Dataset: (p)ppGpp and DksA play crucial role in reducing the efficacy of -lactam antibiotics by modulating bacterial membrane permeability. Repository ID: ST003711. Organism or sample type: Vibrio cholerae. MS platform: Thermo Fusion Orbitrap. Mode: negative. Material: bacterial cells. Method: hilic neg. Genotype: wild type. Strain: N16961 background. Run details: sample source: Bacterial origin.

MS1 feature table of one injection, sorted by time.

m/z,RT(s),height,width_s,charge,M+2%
300.0857,273,1.0e4,34,-,-
277.0153,273,7.0e3,44,-,-
248.0332,274,1.5e4,55,-,-
354.1058,274,8.2e3,35,-,-
462.5912,274,5.5e3,37,-,-
238.0044,276,2.2e4,41,-,-
302.0070,276,8.8e3,46,-,-
260.9754,276,7.6e3,27,-,-
222.0304,276,6.7e3,28,-,-
154.0369,276,5.5e3,44,-,-
303.0504,278,5.5e4,12,-,-
135.0311,278,3.0e4,9,-,-
112.8969,278,1.5e4,101,-,-
135.0297,278,1.4e4,30,-,-
372.8641,278,1.3e4,32,-,-
312.1722,278,1.1e4,227,-,-
240.0016,278,9.0e3,28,-,-
376.1000,278,8.8e3,53,-,-
166.8605,278,7.5e3,62,-,-
338.6890,278,7.0e3,57,-,-
72.0089,278,6.2e3,74,-,-
594.6619,278,5.8e3,19,-,-
147.0297,278,5.1e3,23,-,-
408.9465,278,5.1e3,69,-,-
675.7450,278,5.0e3,7,-,-
284.9710,280,1.3e4,28,-,-
300.0090,280,1.0e4,43,-,-
244.0828,280,9.0e3,32,-,-
207.0275,280,8.6e3,25,-,-
444.7995,280,8.6e3,28,-,-
117.0555,280,6.6e3,9,-,-
281.1074,280,5.7e3,21,-,-
161.0090,280,5.6e3,52,-,-
415.2202,280,5.0e3,28,-,-
296.9341,281,3.1e4,32,-,-
262.0489,281,1.7e4,27,-,-
242.0519,281,9.6e3,34,-,-
689.7215,281,9.5e3,28,-,-
257.0566,281,8.4e3,39,-,-
100.0402,281,6.8e3,71,-,-
350.9480,281,5.9e3,27,-,-
130.1051,281,5.2e3,23,-,-
223.0015,283,4.7e4,28,1,-
283.0688,283,4.1e4,9,-,-
147.0450,283,2.9e4,35,-,-
266.0883,283,2.7e4,50,-,-
370.8668,283,1.7e4,28,-,-
206.0169,283,1.5e4,43,-,-
227.1402,283,1.5e4,35,-,-
188.0460,283,1.3e4,44,-,-
446.7967,283,9.9e3,30,-,-
649.7133,283,8.9e3,12,2,-
357.0206,283,6.3e3,28,-,-
448.7943,283,5.8e3,19,-,-
356.8901,283,5.5e3,19,-,-
228.0644,285,4.7e4,34,1,-
204.0199,285,4.4e4,44,-,-
280.1040,285,4.0e4,50,-,-
298.9315,285,1.5e4,30,-,-
351.1776,285,1.0e4,34,-,-
198.0748,285,9.0e3,25,-,-
522.7267,285,6.0e3,30,-,-
374.8616,285,5.0e3,14,-,-
214.0488,287,3.8e4,57,-,-
212.0905,287,1.3e4,23,-,-
382.1389,287,9.6e3,25,-,-
380.7678,287,7.6e3,14,-,-
160.0614,287,7.4e3,44,-,-
216.9446,287,6.5e3,20,-,-
273.0021,288,4.4e4,9,-,-
228.9079,288,3.6e4,12,-,-
174.9779,288,2.6e4,14,-,-
257.0280,288,2.1e4,9,-,-
304.8379,288,2.0e4,11,-,-
192.9489,288,2.0e4,11,-,-
400.1113,288,1.9e4,14,-,-
378.7703,288,1.9e4,12,-,-
238.9367,288,1.6e4,12,-,-
340.8143,288,1.3e4,14,-,-
376.7732,288,1.3e4,12,-,-
452.7030,288,1.3e4,12,-,-
264.8846,288,1.3e4,11,-,-
217.9709,288,1.2e4,11,-,-
230.9051,288,1.2e4,11,-,-
201.9969,288,1.1e4,16,-,-
526.6357,288,1.1e4,9,-,-
338.8172,288,1.1e4,18,-,-
474.0438,288,1.0e4,16,-,-
450.7058,288,9.0e3,14,-,-
436.7289,288,8.6e3,18,-,-
131.0842,288,8.3e3,32,-,-
512.6588,288,8.2e3,9,-,-
438.0672,288,8.0e3,7,-,-
360.7992,288,7.8e3,11,-,-
212.9339,288,7.7e3,11,-,-
547.9765,288,6.4e3,12,-,-
288.8638,288,5.5e3,16,-,-
302.8405,290,2.1e4,12,-,-
277.8610,290,2.1e4,12,-,-
279.8581,290,1.7e4,12,-,-
297.0828,290,1.2e4,11,-,-
286.8666,290,1.2e4,14,-,-
176.9750,290,1.2e4,14,-,-
143.0348,290,1.0e4,39,-,-
454.7003,290,8.5e3,12,-,-
235.9186,290,7.9e3,16,-,-
520.7293,290,7.7e3,30,-,-
528.6328,290,7.7e3,19,-,-
362.7965,290,6.9e3,16,-,-
158.0821,290,6.6e3,122,-,-
281.8551,290,6.1e3,9,-,-
354.8928,290,5.8e3,30,-,-
510.6617,290,5.4e3,7,-,-
506.0934,290,5.2e3,18,-,-
434.7318,292,5.8e3,7,-,-
438.7266,292,5.2e3,12,-,-
428.8255,292,5.0e3,16,-,-
366.0459,294,2.8e4,34,-,-
241.9896,294,1.2e4,27,-,-
280.9603,294,9.0e3,28,-,-
126.0559,294,8.9e3,30,-,-
395.9881,294,7.4e3,28,-,-
93.0092,294,5.8e3,90,-,-
328.0901,294,5.4e3,23,-,-
204.0336,296,4.0e4,29,-,-
467.9235,296,3.0e4,30,-,-
216.0362,296,2.5e4,34,-,-
258.9783,296,2.0e4,30,-,-
142.0589,296,1.8e4,30,-,-
615.7890,296,9.5e3,30,-,-
507.8768,296,9.0e3,32,-,-
617.7862,296,8.8e3,12,-,-
691.7187,296,8.3e3,30,-,-
487.9086,296,7.7e3,27,-,-
581.8095,296,7.4e3,30,-,-
221.0223,296,7.2e3,25,-,-
489.9056,296,6.5e3,30,-,-
380.0617,297,3.2e4,30,-,-
465.9263,297,2.8e4,14,-,-
358.0144,297,1.9e4,32,-,-
429.9497,297,1.7e4,32,-,-
541.8563,297,1.3e4,30,-,-
217.0353,297,1.2e4,53,-,-
412.0911,297,9.7e3,11,-,-
340.0432,297,8.6e3,32,-,-
539.8591,297,8.2e3,27,-,-
439.9786,297,8.0e3,27,-,-
413.9758,297,6.1e3,30,-,-
451.9498,297,6.0e3,7,-,-
173.0455,297,5.6e3,36,-,-
99.0450,297,5.1e3,14,-,-
356.0171,299,4.9e4,32,-,-
391.9939,299,3.9e4,32,1,78
145.0505,299,3.4e4,21,-,-
505.8795,299,1.9e4,32,-,-
345.0802,299,1.6e4,14,-,-
503.8823,299,1.5e4,32,-,-
310.9943,299,1.5e4,71,-,-
469.9207,299,1.3e4,30,-,-
431.9470,299,1.2e4,32,-,-
579.8123,299,1.1e4,30,-,-
577.8149,299,8.5e3,28,-,-
164.8389,299,6.3e3,16,-,-
563.8384,299,6.2e3,11,-,-
450.0075,299,5.9e3,11,-,-
263.0510,299,5.8e3,16,-,-
149.0469,303,9.9e3,14,-,-
135.0504,303,6.4e3,110,-,-
173.0567,305,1.8e4,7,-,-
208.9346,305,7.6e3,27,-,-
224.1657,305,7.4e3,119,-,-
169.8770,305,6.6e3,82,-,-
260.0607,305,6.1e3,14,-,-
114.9339,305,5.2e3,18,-,-
106.0409,306,1.9e4,112,-,-
312.9916,306,7.1e3,41,-,-
316.7230,308,3.8e4,30,-,-
155.8655,308,3.6e4,52,-,-
220.9710,308,3.5e4,28,-,-
482.5595,308,3.2e4,23,-,-
480.5621,308,2.6e4,27,-,-
318.7202,308,2.6e4,34,-,-
336.6916,308,2.4e4,101,-,-
238.0651,308,2.4e4,52,-,-
314.7260,308,2.3e4,28,-,-
484.5568,308,2.1e4,27,-,-
540.5178,308,1.9e4,13,-,-
556.4920,308,1.9e4,18,-,-
614.4507,308,1.7e4,23,-,-
558.4893,308,1.5e4,27,-,-
390.6553,308,1.4e4,21,-,-
299.0110,308,1.2e4,16,-,-
320.7174,308,1.2e4,32,-,-
96.9219,308,1.1e4,21,-,-
538.5208,308,1.1e4,28,-,-
988.1087,308,1.0e4,20,-,-
780.2873,308,9.5e3,11,-,-
986.1111,308,8.9e3,23,-,-
166.8351,308,8.8e3,9,-,-
628.4277,308,8.7e3,27,-,-
